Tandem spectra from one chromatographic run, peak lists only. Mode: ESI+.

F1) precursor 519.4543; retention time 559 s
ions <- data.frame(x = c(177.0890, 141.1613, 178.0931, 477.3029, 98.9828, 366.1296, 239.1386, 105.0314, 516.3218, 222.1988, 481.3977, 123.0410, 139.1500, 167.0852, 209.1173, 217.1423, 263.1335, 311.1846, 327.8182, 142.0757, 516.3805, 147.1223, 179.0946, 234.1869, 517.3811, 247.1676, 379.2943, 519.4507, 377.1945),
  h = c(999, 747, 426, 408, 374, 330, 321, 304, 235, 209, 209, 191, 191, 191, 191, 191, 191, 191, 182, 174, 174, 165, 165, 165, 165, 156, 139, 139, 130))

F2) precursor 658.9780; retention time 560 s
ions <- data.frame(x = c(309.2773, 656.4971, 401.2267, 655.9952, 173.1519, 657.4686, 658.9764, 656.9977, 402.2326, 269.7169, 403.2443, 310.2762, 175.1308, 272.1966, 174.1548, 115.1110, 397.2830, 231.1936, 385.8077, 233.1730, 243.1676, 376.2416, 159.1382, 327.7587, 405.3240, 309.2281, 117.0913, 365.1352, 482.3492, 307.2603, 444.3375, 102.0663, 356.7851, 505.3895, 493.3403, 655.5129),
  h = c(999, 915, 890, 848, 763, 707, 517, 461, 401, 380, 338, 331, 236, 204, 200, 186, 183, 179, 165, 141, 141, 141, 137, 137, 134, 130, 120, 120, 120, 116, 116, 106, 106, 106, 102, 102))

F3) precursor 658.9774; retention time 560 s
ions <- data.frame(x = c(655.9969, 657.4750, 173.1521, 656.4989, 401.2269, 309.2776, 658.9747, 269.7184, 231.1949, 310.2867, 298.7384, 656.9958, 656.5660, 243.1758, 283.2621, 233.1716, 175.1319, 289.2302, 115.1099, 367.2617, 269.2408, 327.7610, 366.1439, 443.8560, 319.1856, 301.2202, 486.3466, 118.0946, 330.2431, 272.1978, 117.0906, 159.1333, 214.1499, 311.2234, 405.3212, 455.3306),
  h = c(999, 861, 739, 658, 625, 605, 418, 386, 374, 349, 341, 333, 256, 235, 231, 215, 207, 207, 199, 199, 175, 171, 171, 162, 158, 154, 150, 146, 146, 142, 138, 138, 138, 138, 130, 126))

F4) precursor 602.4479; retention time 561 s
ions <- data.frame(x = c(602.4479, 317.1703, 588.5340, 411.3596, 366.1374, 365.1356, 307.1890, 599.4216, 412.3612, 424.3715, 177.1286, 185.1312, 97.0636, 549.4496, 236.1566, 346.2081, 215.1753, 227.1223, 229.1487, 282.1346, 365.1956, 113.0930, 119.0818, 305.2025, 345.2009, 107.0487, 189.0771, 199.0918, 275.1653, 295.2712, 296.1909, 98.9828, 105.0689, 220.1292, 258.2288, 265.1337),
  h = c(999, 441, 372, 346, 208, 182, 151, 151, 125, 125, 121, 117, 112, 112, 108, 108, 104, 104, 104, 104, 104, 99, 99, 99, 99, 95, 95, 95, 95, 95, 95, 91, 91, 91, 91, 91))

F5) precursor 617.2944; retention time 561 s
ions <- data.frame(x = c(617.2922, 193.1173, 395.3665, 615.4567, 129.0517, 291.2097, 283.2610, 413.3724, 416.3375, 614.5817, 603.4678, 602.3233, 397.3745, 341.7686, 105.0363, 111.0467, 139.1079, 272.1921, 279.2413, 123.0447, 137.0963, 203.0896, 269.7245, 295.2663, 296.2235, 298.7353, 134.0868, 435.2696, 482.3692, 175.1336, 201.1082, 277.1378, 338.0957, 416.2564, 602.3721, 115.1383),
  h = c(999, 117, 108, 76, 73, 71, 69, 67, 61, 61, 60, 58, 52, 48, 47, 47, 47, 47, 47, 45, 45, 45, 45, 45, 45, 45, 43, 43, 43, 41, 41, 41, 41, 41, 41, 39))

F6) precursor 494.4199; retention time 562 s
ions <- data.frame(x = c(193.1201, 175.1102, 297.2782, 194.1248, 133.0981, 163.0762, 105.0697, 99.0418, 119.0851, 449.3711, 91.0556, 147.1169, 142.0796, 157.0995, 105.0322, 101.0576, 118.0826, 121.0993, 141.0681, 204.1733, 283.1776, 337.1021, 106.0719, 110.0669, 176.1150, 239.1265, 122.1034, 132.0502, 162.9633, 165.0767, 298.2896, 302.3128, 93.0706, 102.0443, 134.1023, 221.1160),
  h = c(999, 346, 248, 221, 199, 165, 132, 121, 107, 107, 101, 89, 87, 83, 78, 65, 60, 56, 54, 51, 51, 51, 49, 49, 49, 47, 45, 45, 45, 45, 45, 45, 42, 42, 42, 36))

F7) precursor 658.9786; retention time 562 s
ions <- data.frame(x = c(655.9938, 173.1524, 657.4717, 656.5024, 309.2771, 656.9961, 115.1113, 401.2292, 658.9743, 231.1927, 307.2610, 174.1553, 365.1364, 269.7170, 233.1727, 298.7385, 283.2654, 289.2323, 272.1945, 655.4995, 311.2933, 621.4578, 357.2783, 356.7788, 403.2352, 249.2065, 301.7174, 291.2088, 311.2130, 656.7130, 117.0872, 405.3123, 463.3559, 310.2783, 621.4231, 622.4680),
  h = c(999, 819, 684, 615, 582, 563, 468, 468, 355, 344, 340, 329, 329, 326, 241, 241, 230, 220, 216, 212, 198, 187, 172, 168, 168, 165, 161, 146, 146, 132, 128, 128, 128, 121, 121, 117))

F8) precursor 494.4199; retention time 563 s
ions <- data.frame(x = c(193.1217, 175.1131, 194.1225, 99.0421, 163.0731, 147.1157, 133.1003, 297.2773, 101.0591, 105.0681, 298.2795, 119.0830, 131.0856, 176.1140, 157.1010, 95.0866, 195.1276, 147.0800, 171.0353, 239.1542, 134.1033, 175.0208, 381.2060, 494.4153, 113.1311, 135.0808, 135.1132, 240.1421, 449.3809, 223.1691, 241.2525, 107.0858, 164.0692, 193.1835, 283.2545, 431.2843),
  h = c(999, 296, 184, 162, 153, 117, 113, 111, 93, 90, 86, 81, 57, 50, 48, 45, 45, 39, 38, 38, 36, 36, 36, 36, 35, 35, 35, 35, 35, 33, 33, 32, 32, 32, 32, 32))

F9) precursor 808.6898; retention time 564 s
ions <- data.frame(x = c(808.6890, 283.2613, 173.1538, 231.1933, 115.1109, 272.1962, 298.7392, 284.2621, 801.1002, 117.0895, 330.2414, 801.6078, 803.5820, 233.1764, 301.7149, 299.7486, 804.0633, 174.1557, 269.7175, 232.1937, 289.2371, 299.2402, 243.1759, 307.2593, 357.7820, 365.1360, 290.2400, 291.2061, 356.7817, 270.2191, 308.2492, 347.2746),
  h = c(999, 968, 566, 260, 258, 258, 225, 206, 189, 187, 182, 180, 140, 137, 137, 133, 133, 130, 128, 111, 111, 111, 107, 102, 95, 92, 85, 85, 83, 80, 80, 80))

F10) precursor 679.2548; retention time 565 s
ions <- data.frame(x = c(365.1340, 337.1036, 283.2599, 366.1377, 338.1075, 379.2452, 367.1368, 255.2312, 361.2318, 677.4763, 677.5430, 676.5439, 297.1684, 677.4623, 477.3809, 676.6102, 387.2502, 153.0941, 677.6035, 95.0857, 273.1933, 164.0895, 676.4846, 226.2147, 269.2446, 490.1970, 675.5257, 117.0899, 149.0967, 239.1628, 301.2213, 341.0594, 386.2766, 619.0073, 123.0785, 227.1998),
  h = c(999, 705, 348, 240, 202, 181, 124, 122, 107, 107, 89, 87, 81, 67, 63, 61, 57, 55, 54, 52, 52, 50, 50, 48, 48, 48, 48, 46, 46, 46, 46, 46, 46, 46, 44, 44))

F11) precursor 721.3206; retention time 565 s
ions <- data.frame(x = c(721.3162, 283.2601, 719.4933, 719.5520, 284.2552, 718.6521, 177.0867, 397.3799, 718.4882, 661.4965, 301.2156, 189.0388, 294.1925, 718.6042, 263.0239, 329.9022, 435.2320, 159.1158, 221.1539, 240.2807, 338.9002, 371.2528, 401.2916, 687.4188, 105.0317, 188.1487, 261.1580, 265.1510, 279.1602, 337.1056, 363.2481, 368.7556, 407.1074, 95.0508, 99.0817, 129.0539),
  h = c(999, 491, 182, 161, 123, 123, 105, 105, 105, 102, 98, 95, 95, 95, 91, 91, 91, 88, 88, 88, 88, 84, 84, 84, 81, 81, 81, 81, 81, 81, 81, 81, 81, 77, 77, 77))

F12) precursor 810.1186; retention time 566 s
ions <- data.frame(x = c(810.1177, 283.2614, 173.1518, 365.1352, 284.2634, 115.1104, 117.0898, 133.0836, 307.2609, 808.6092, 807.6729, 801.1423, 371.2457, 807.5461, 177.1154, 802.1125, 407.2934, 267.1544, 289.2459, 231.1929, 807.5932, 347.2793, 233.1742, 369.2599, 795.6226, 159.1333, 285.2704, 801.5947),
  h = c(999, 356, 129, 101, 99, 91, 76, 42, 33, 32, 29, 26, 26, 26, 25, 25, 24, 23, 23, 23, 23, 21, 20, 20, 20, 19, 19, 19))

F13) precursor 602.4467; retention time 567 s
ions <- data.frame(x = c(602.4434, 317.1694, 365.1350, 599.4272, 411.3632, 600.4271, 318.1695, 151.1136, 298.1978, 540.4138, 600.4670, 565.4510, 183.0972, 412.3663, 588.5339, 175.1523, 244.1609, 283.2578, 159.0782, 117.0671, 331.2254, 95.0838, 296.1925, 298.7249, 395.3637, 154.1643, 279.2335, 323.2557, 325.2139, 577.4328, 397.3814, 402.2483, 261.2183, 315.1525, 532.6678, 562.4771),
  h = c(999, 394, 180, 120, 116, 103, 96, 92, 88, 86, 81, 77, 69, 69, 69, 66, 62, 62, 60, 58, 58, 56, 56, 56, 56, 54, 54, 54, 54, 54, 51, 51, 49, 49, 49, 49))

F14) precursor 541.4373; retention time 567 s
ions <- data.frame(x = c(211.1323, 541.4338, 193.1215, 504.4806, 101.0580, 133.0998, 212.1357, 250.2523, 522.4838, 105.0669, 175.1062, 109.0649, 311.2165, 99.0430, 268.2598, 523.4896, 129.0547, 147.1148, 505.4207, 131.0879, 252.1470, 494.4321, 521.8848, 125.0584, 137.0963, 194.1232, 123.1117, 492.4624, 305.1679, 504.5227, 512.8721, 119.0797, 133.0642, 151.1112, 197.0576, 311.1744),
  h = c(999, 437, 229, 180, 165, 148, 138, 136, 99, 94, 86, 76, 76, 72, 72, 69, 67, 67, 67, 62, 62, 62, 62, 59, 59, 59, 57, 57, 54, 54, 54, 52, 52, 52, 52, 52))

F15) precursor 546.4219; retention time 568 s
ions <- data.frame(x = c(233.1108, 546.4199, 223.1437, 543.3943, 544.3913, 363.3013, 543.4360, 330.2466, 220.9383, 543.5148, 207.1041, 481.3677, 175.1470, 365.1393, 194.0550, 245.1498, 337.0940, 251.2544, 348.2569, 544.3030, 234.1156),
  h = c(999, 988, 695, 500, 456, 391, 369, 293, 282, 282, 250, 250, 239, 239, 228, 228, 228, 206, 206, 206, 196))

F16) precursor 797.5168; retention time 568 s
ions <- data.frame(x = c(797.5185, 795.6262, 177.0909, 794.5940, 795.5482, 173.1560, 269.7188, 231.1926, 793.6243, 762.5748, 694.5844, 223.0652, 793.6940, 209.1089, 296.8894, 231.1696, 475.2647, 107.0858, 329.2527, 516.5707, 401.2281, 781.5392, 174.1040, 251.1662, 456.3070, 469.3521, 689.4693, 117.0920, 152.1149, 295.1939, 352.2792, 365.7872, 141.1059, 151.1136, 165.0562, 214.1558),
  h = c(999, 327, 128, 116, 108, 106, 96, 89, 87, 84, 72, 70, 70, 67, 67, 65, 65, 63, 63, 63, 60, 60, 58, 58, 58, 58, 58, 55, 55, 55, 55, 55, 53, 53, 53, 53))

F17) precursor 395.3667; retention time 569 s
ions <- data.frame(x = c(395.3634, 195.1207, 177.0885, 337.1040, 131.0799, 241.1938, 107.0837, 289.2891, 133.1003, 187.1467, 378.3350, 393.3546, 130.0687, 163.1511, 377.3315, 393.2531, 168.0891, 215.1722, 134.0844, 227.1847, 104.8652, 117.0641, 276.2745, 361.2616, 147.1148, 177.1643, 201.1705, 283.2427, 316.3016, 95.0469, 129.0720, 137.1265, 143.0837, 354.7200, 105.0678, 111.1164),
  h = c(999, 186, 149, 149, 129, 126, 123, 113, 110, 106, 106, 103, 100, 100, 90, 90, 83, 83, 80, 80, 76, 76, 76, 76, 73, 73, 73, 73, 73, 70, 70, 70, 70, 70, 66, 66))

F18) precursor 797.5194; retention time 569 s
ions <- data.frame(x = c(797.5209, 117.0920, 795.6272, 399.1718, 357.2821, 243.9310, 319.2503, 285.1380, 323.2930, 445.8436, 178.0975, 219.0304, 788.5562, 224.1384, 261.1443, 263.1240, 365.1337, 761.5648, 173.1508, 177.0902, 283.2678, 321.1073, 405.3203, 496.3835, 151.1112, 203.1377, 231.1950, 350.2074, 353.2627, 490.3908, 794.5607, 183.0998, 251.1251, 284.2658, 377.2027, 557.3867),
  h = c(999, 155, 155, 103, 79, 73, 73, 71, 71, 71, 68, 68, 68, 65, 65, 65, 65, 65, 62, 62, 62, 62, 62, 62, 60, 60, 60, 60, 60, 60, 60, 57, 57, 57, 57, 57))

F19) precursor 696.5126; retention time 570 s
ions <- data.frame(x = c(694.0326, 693.5289, 696.5093, 694.5291, 173.1526, 685.5156, 115.1115, 117.0890, 686.0216, 269.7172, 685.0112, 309.2770, 231.1922, 233.1736, 289.2312, 272.1972, 311.2259, 174.1541, 175.1295, 687.4893, 693.8611, 694.1036, 543.3850, 688.4900, 123.1139, 308.2467, 255.1466, 299.2442, 359.2182),
  h = c(999, 991, 839, 528, 131, 79, 75, 65, 56, 55, 55, 53, 45, 44, 36, 34, 30, 27, 25, 25, 25, 25, 25, 24, 23, 23, 22, 22, 21))

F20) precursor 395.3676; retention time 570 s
ions <- data.frame(x = c(395.3656, 131.0826, 157.0972, 145.1018, 142.0758, 377.3236, 147.1125, 241.2032, 255.2070, 289.2837, 247.2421, 199.1497, 159.1127, 195.1189, 290.2885, 329.3177, 299.2784, 129.0707, 301.3180, 201.1161, 92.0339, 128.0643, 146.1065, 312.2730, 91.0524, 135.1132, 160.1215, 173.1347, 201.1609, 226.9420, 233.2215, 107.0817, 117.0706, 119.0818, 137.1289, 275.2699),
  h = c(999, 185, 163, 161, 153, 142, 116, 113, 113, 113, 103, 100, 90, 90, 87, 84, 79, 76, 71, 69, 66, 63, 63, 63, 61, 61, 61, 61, 61, 61, 61, 58, 58, 58, 58, 58))

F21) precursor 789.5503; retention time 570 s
ions <- data.frame(x = c(789.5504, 309.2740, 786.5848, 207.0992, 189.0930, 787.6251, 234.0938, 235.0952, 787.5757, 243.1740, 231.1949, 617.4092, 145.0654, 311.3076, 393.1705, 161.0982, 354.1680, 787.6074, 243.0613, 267.1512, 215.0733, 504.3092, 279.0910, 307.2633, 233.0815, 353.1599, 393.1432, 261.0737, 449.2042, 136.0786, 334.9227, 627.5804, 128.0666, 251.0918, 623.4645, 199.1255),
  h = c(999, 520, 320, 218, 195, 171, 148, 148, 139, 134, 131, 128, 125, 119, 119, 113, 113, 113, 110, 110, 107, 107, 102, 99, 96, 96, 96, 93, 93, 87, 87, 84, 81, 81, 81, 78))

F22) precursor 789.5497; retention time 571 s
ions <- data.frame(x = c(789.5461, 787.6093, 787.5693, 505.2695, 309.2756, 279.0862, 207.0997, 205.0827, 786.5856, 353.1560, 251.0910, 365.1270, 267.1537, 161.0940, 489.2955, 235.0898, 393.1536, 608.5630, 627.5692, 177.0901, 355.1598, 445.2565, 617.4079, 297.0924, 597.4833, 618.4078, 299.0973, 411.3643, 310.2762, 319.0765, 526.3046, 596.4280, 189.0811, 506.2737, 626.5662, 729.5153),
  h = c(999, 147, 123, 104, 102, 73, 71, 65, 65, 56, 54, 52, 44, 43, 43, 40, 39, 39, 39, 38, 38, 38, 38, 36, 36, 36, 35, 35, 34, 34, 33, 33, 32, 32, 32, 32))

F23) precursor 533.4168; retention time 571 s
ions <- data.frame(x = c(533.4145, 531.3843, 279.2323, 135.1202, 385.3437, 365.1266, 455.1698, 282.2717, 141.1116, 527.2886, 295.2714, 530.4506, 103.0732, 177.1472, 239.2373, 393.3109, 453.7711, 112.0847, 228.1988, 516.4761, 143.0135, 219.1718, 243.1711, 254.1939, 367.3257, 495.3744, 227.2002, 171.1095),
  h = c(999, 235, 144, 119, 106, 91, 91, 85, 81, 78, 72, 69, 66, 66, 66, 66, 66, 63, 63, 63, 60, 60, 60, 60, 60, 60, 53, 47))

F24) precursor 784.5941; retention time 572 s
ions <- data.frame(x = c(353.1591, 595.4189, 297.0987, 235.0943, 279.0866, 215.0702, 707.5400, 626.5708, 782.6653, 261.0769, 233.0812, 465.2834, 161.0962, 409.2217, 207.0981, 483.2961, 501.2732, 205.0829, 251.0888, 189.0907, 371.1766, 484.2938, 782.5167, 467.2786, 187.0751, 290.1346, 392.1959, 191.0688, 234.0838, 217.0840, 627.5750, 298.0955, 177.1261, 173.0601, 218.0862, 410.2209),
  h = c(999, 871, 773, 526, 487, 463, 453, 448, 448, 428, 404, 389, 344, 344, 340, 330, 320, 300, 300, 295, 266, 246, 231, 212, 207, 207, 207, 197, 197, 192, 192, 187, 182, 177, 177, 177))

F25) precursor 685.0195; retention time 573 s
ions <- data.frame(x = c(685.0160, 173.1517, 683.4960, 231.1955, 241.0708, 233.1722, 117.0904, 327.7560, 272.1936, 301.2155, 115.1095, 681.5627, 221.0444, 682.8444, 682.5594, 270.2219, 683.1676, 243.1786, 298.7329, 174.1568, 401.2264, 359.7594, 682.6447, 681.4844, 241.1965, 239.0582, 291.2064, 537.3685, 539.3953, 403.2472, 195.0617, 269.7170, 309.2816, 356.7740, 299.2385, 668.5297),
  h = c(999, 638, 393, 389, 361, 352, 347, 315, 310, 305, 296, 296, 291, 277, 264, 259, 254, 236, 236, 227, 227, 222, 208, 203, 190, 185, 180, 180, 180, 176, 171, 171, 166, 166, 157, 157))

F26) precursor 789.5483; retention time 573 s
ions <- data.frame(x = c(789.5480, 309.2770, 626.5762, 787.5972, 189.0879, 207.1038, 786.5826, 627.5699, 279.0929, 310.2730, 354.1637, 235.0930, 251.0860, 505.2816, 99.0415, 393.1487, 261.0768, 208.1007, 353.1623, 283.2613, 187.0738, 338.2201, 787.0433, 298.1000, 136.0972, 215.0681, 311.2936, 332.2104, 280.2592, 365.1417, 487.2702, 159.0858, 233.0805, 217.0850, 188.0644, 486.3110),
  h = c(999, 218, 135, 122, 120, 113, 98, 86, 79, 74, 73, 68, 62, 59, 56, 56, 53, 52, 51, 49, 46, 46, 46, 42, 40, 40, 40, 39, 38, 38, 38, 36, 36, 35, 34, 34))

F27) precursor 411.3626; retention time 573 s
ions <- data.frame(x = c(411.3600, 409.3481, 177.0884, 105.0340, 251.0486, 219.2095, 223.1336, 273.1711, 149.1333, 253.1584, 409.2808, 133.0918, 135.1165, 147.1152, 195.1033, 239.1358, 201.1073, 224.1504, 231.2090, 297.1705, 258.2610, 261.1863, 274.1839, 363.3052, 375.2363, 109.0991, 178.0898, 273.0429, 395.3655, 408.3723, 377.1976),
  h = c(999, 455, 354, 144, 105, 93, 93, 93, 89, 89, 89, 86, 86, 86, 86, 86, 82, 82, 82, 82, 78, 78, 78, 78, 78, 74, 74, 74, 74, 74, 58))

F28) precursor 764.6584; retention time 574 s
ions <- data.frame(x = c(283.2617, 764.6571, 284.2650, 762.6420, 761.5807, 762.5950, 285.2636, 353.1604, 727.6034, 309.2719, 311.2899, 369.2714, 307.2607, 365.1313, 728.6187, 323.2902, 270.7148, 678.4487, 225.0442, 173.1525, 214.1500, 99.0824, 217.0781, 282.2148, 120.9856, 621.4784, 622.4353, 161.1335, 184.1032, 266.9920, 307.1996, 536.9668, 609.3358, 243.1617, 483.3860, 761.0657),
  h = c(999, 617, 288, 161, 138, 100, 98, 94, 92, 82, 67, 63, 62, 60, 58, 56, 54, 54, 53, 51, 51, 49, 47, 47, 45, 45, 45, 44, 44, 44, 44, 44, 44, 42, 42, 42))

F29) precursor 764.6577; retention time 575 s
ions <- data.frame(x = c(283.2625, 764.6572, 762.6475, 445.2945, 284.2627, 307.2627, 297.0941, 353.1606, 183.1000, 762.5726, 554.4025, 309.2757, 347.2746, 546.4135, 727.6090, 308.2620, 315.2808, 465.2823, 485.2900, 694.5219, 761.5721, 463.2903, 487.3087, 250.2094, 727.5037, 123.0500, 219.2160, 381.3654, 762.5071, 243.1866, 323.3000, 699.4873, 706.4824, 251.1569, 267.1481, 291.2126),
  h = c(999, 903, 119, 102, 97, 94, 75, 73, 67, 64, 60, 57, 57, 52, 51, 49, 49, 48, 48, 46, 45, 43, 43, 41, 41, 40, 40, 40, 40, 38, 38, 38, 38, 37, 37, 37))

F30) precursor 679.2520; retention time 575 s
ions <- data.frame(x = c(365.1341, 337.1033, 366.1389, 338.1064, 173.1540, 283.2625, 676.6081, 677.6085, 309.2741, 367.1399, 603.4074, 677.0048, 677.4865, 267.1546, 645.5248, 323.2916, 675.4506, 677.5637, 310.2801, 359.2242, 675.5150, 175.1287, 676.5229, 241.1971, 339.1076, 668.4685, 675.9941, 213.1621, 257.8714, 203.1322, 233.1788, 265.1664, 284.2091, 319.2350, 320.7443, 389.2777),
  h = c(999, 742, 209, 132, 116, 110, 107, 87, 81, 77, 55, 54, 53, 52, 52, 45, 45, 45, 44, 44, 42, 41, 41, 37, 37, 36, 36, 34, 34, 33, 33, 33, 33, 33, 33, 33))

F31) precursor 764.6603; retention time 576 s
ions <- data.frame(x = c(764.6586, 283.2619, 284.2645, 762.6446, 307.2655, 323.2914, 161.1311, 297.0986, 187.0760, 285.2738, 473.3235, 485.2772, 447.3161, 323.2238, 761.5995, 429.2836, 554.3932, 716.9471, 249.1287, 722.5494, 357.7825, 595.6916, 246.1472, 262.1576, 291.2173, 522.3349, 595.4323, 119.0884, 147.1105, 423.2137, 550.3920, 141.1204, 200.8632, 207.1043, 207.1358, 217.1544),
  h = c(999, 934, 269, 101, 99, 78, 71, 71, 67, 67, 62, 60, 58, 57, 55, 53, 51, 50, 48, 48, 46, 46, 44, 44, 44, 44, 44, 42, 42, 42, 42, 41, 41, 41, 41, 41))

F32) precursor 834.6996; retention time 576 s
ions <- data.frame(x = c(834.7059, 309.2780, 832.6859, 311.2891, 831.6008, 310.2841, 337.0984, 365.1320, 307.2569, 316.2984, 380.2791, 545.3430, 831.1186, 312.2964, 353.3139, 503.6839, 233.1752, 269.7117, 782.0790, 298.7424, 299.7260, 367.1277, 832.5926, 309.3445, 251.1947, 291.2099, 338.3153, 358.8965, 464.8322, 497.3634, 506.4317, 543.3842, 136.0903, 149.1309, 191.0700, 314.3108),
  h = c(999, 479, 190, 151, 148, 141, 95, 85, 68, 66, 66, 66, 66, 63, 63, 63, 61, 61, 61, 58, 58, 58, 58, 56, 53, 53, 53, 53, 53, 53, 53, 53, 51, 51, 51, 51))

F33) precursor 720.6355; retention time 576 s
ions <- data.frame(x = c(283.2625, 720.6352, 307.2620, 718.6221, 718.4965, 284.2644, 308.2678, 717.5377, 718.0270, 718.5323, 178.0906, 365.1262, 324.2468, 381.1069, 127.0742, 309.2782, 717.6744, 177.0914, 205.1234, 375.2038, 281.2474, 382.1089, 199.1004, 199.1336, 237.1447, 272.2579, 307.1894, 437.6748, 555.3333, 717.3727, 719.0512, 298.7424, 315.2103, 427.2684, 469.2726),
  h = c(999, 763, 467, 439, 223, 211, 180, 131, 108, 100, 82, 82, 80, 80, 77, 77, 77, 72, 72, 69, 67, 67, 64, 64, 64, 64, 64, 64, 64, 64, 64, 62, 62, 62, 62))

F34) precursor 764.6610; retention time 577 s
ions <- data.frame(x = c(764.6590, 283.2618, 284.2625, 307.2587, 323.2954, 762.6476, 309.2742, 117.0748, 133.0963, 175.1314, 233.1737, 761.5322, 267.1620, 698.4827, 761.6944, 762.5379, 121.1067, 245.2307, 662.5287, 327.7752, 365.1387, 445.2999, 554.4054, 285.2085, 353.1692, 747.6144, 297.2217, 447.3057, 491.7963, 705.5361, 177.1524, 357.2746, 389.2364, 105.0302, 109.1032, 253.1550),
  h = c(999, 878, 324, 152, 102, 80, 55, 51, 51, 51, 50, 50, 47, 45, 44, 44, 42, 42, 42, 41, 41, 41, 41, 38, 38, 38, 37, 37, 37, 37, 35, 35, 35, 34, 34, 34))

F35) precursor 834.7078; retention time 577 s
ions <- data.frame(x = c(834.7034, 309.2754, 832.5898, 310.2804, 231.1877, 832.6287, 831.5914, 311.2867, 337.1053, 832.6885, 385.7981, 583.3431, 684.5291, 200.1086, 298.7523, 205.1944, 291.2164, 580.4320, 723.9531, 95.0837, 163.1588, 277.2072, 375.2091, 217.1513, 264.8619, 281.2403, 600.4412, 109.0991, 344.2355, 445.1177, 119.0840, 121.1015, 133.1037, 247.1273, 250.1211, 424.3633),
  h = c(999, 737, 125, 122, 110, 110, 107, 100, 100, 97, 88, 85, 85, 82, 82, 79, 79, 76, 76, 73, 73, 73, 73, 70, 70, 70, 70, 67, 67, 67, 64, 64, 61, 61, 61, 61))

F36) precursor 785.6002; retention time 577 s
ions <- data.frame(x = c(233.0774, 595.4197, 261.0746, 279.0845, 353.1586, 215.0691, 409.2239, 596.4111, 297.0942, 205.0814, 189.0900, 465.2876, 219.0643, 782.6168, 783.6395, 161.0972, 207.1001, 217.0848, 235.0928, 466.2868, 188.0794, 707.5434, 243.0579, 522.3441, 783.5968, 187.0801, 191.0660, 483.2888, 708.5555, 305.1678, 782.5276, 521.3462, 173.0562, 280.0887, 307.2550, 410.2232),
  h = c(999, 940, 468, 463, 459, 418, 363, 350, 318, 313, 309, 295, 277, 254, 254, 236, 232, 218, 213, 209, 177, 173, 168, 168, 168, 164, 164, 159, 159, 154, 154, 150, 145, 145, 145, 141))

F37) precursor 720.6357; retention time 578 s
ions <- data.frame(x = c(283.2604, 720.6288, 309.2743, 307.2622, 381.1101, 718.6169, 177.0883, 718.5345, 105.0322, 178.0890, 284.2671, 683.5786, 718.4996, 684.5901, 308.2611, 715.0259, 377.1970, 327.7608, 407.2305, 352.2493, 149.0614, 239.1282, 422.3629, 298.7489, 703.4834, 95.0818, 109.1002, 382.1093, 415.2226, 423.2991, 163.1080, 245.2176, 269.7114, 359.2578, 702.6452, 135.1201),
  h = c(999, 854, 281, 242, 217, 200, 197, 158, 136, 133, 120, 116, 107, 103, 100, 100, 97, 94, 94, 91, 87, 87, 87, 84, 84, 81, 81, 81, 81, 81, 78, 78, 78, 78, 78, 74))

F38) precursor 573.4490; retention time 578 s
ions <- data.frame(x = c(573.4440, 283.2592, 365.1340, 571.4276, 337.1072, 197.1525, 151.0773, 261.1482, 261.1137, 395.3596, 570.4250, 557.4711, 337.0981, 555.3373, 366.1679, 367.3253, 397.3704, 423.7451, 535.4749, 178.1275, 240.1679, 277.8928, 319.2254, 383.2310, 416.2035, 565.3947, 219.1510, 235.1281, 241.2556, 268.0911, 274.2229, 507.4161, 222.1544, 294.2812, 322.2341, 373.8931),
  h = c(999, 172, 172, 108, 94, 89, 86, 86, 83, 80, 80, 78, 72, 69, 64, 61, 61, 61, 61, 58, 58, 58, 58, 58, 58, 58, 55, 55, 55, 55, 55, 55, 53, 53, 53, 53))

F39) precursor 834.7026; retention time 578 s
ions <- data.frame(x = c(834.7013, 309.2781, 310.2800, 832.6781, 307.2661, 670.5860, 672.5761, 365.1300, 233.1780, 350.0102, 154.1001, 831.6076, 832.6056, 125.0583, 830.0978, 117.0886, 121.1037, 716.0257, 111.0850, 169.0519, 311.2895, 374.0777, 179.0734, 308.8639, 367.2453, 564.3976, 575.3372, 735.8774, 147.1127, 175.1394, 227.1339, 273.1835, 308.2583, 412.3592, 512.3317, 765.5776),
  h = c(999, 698, 238, 169, 113, 88, 83, 81, 78, 71, 66, 64, 64, 61, 61, 59, 59, 59, 56, 54, 54, 54, 51, 51, 51, 51, 51, 51, 49, 49, 49, 49, 49, 49, 49, 49))

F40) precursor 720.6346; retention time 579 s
ions <- data.frame(x = c(283.2627, 720.6330, 718.6308, 177.0882, 269.7237, 307.2588, 717.5166, 701.5904, 284.2637, 299.2331, 718.5925, 231.1937, 349.2519, 717.5608, 173.1519, 185.1366, 105.0689, 716.5494, 362.2560, 501.3813, 324.2715, 175.1308, 399.1836, 684.5795, 105.0318, 272.7138, 295.1926, 308.2648, 309.1959, 412.3834, 178.0877, 184.1991, 560.3477, 149.1307, 699.5340),
  h = c(999, 891, 450, 329, 312, 300, 279, 216, 212, 183, 183, 175, 158, 142, 137, 137, 129, 125, 121, 121, 117, 112, 112, 112, 108, 104, 104, 104, 104, 104, 100, 100, 100, 96, 96))

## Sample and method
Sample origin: Homo sapiens
Acquired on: maXis
Material: skin swab
Project: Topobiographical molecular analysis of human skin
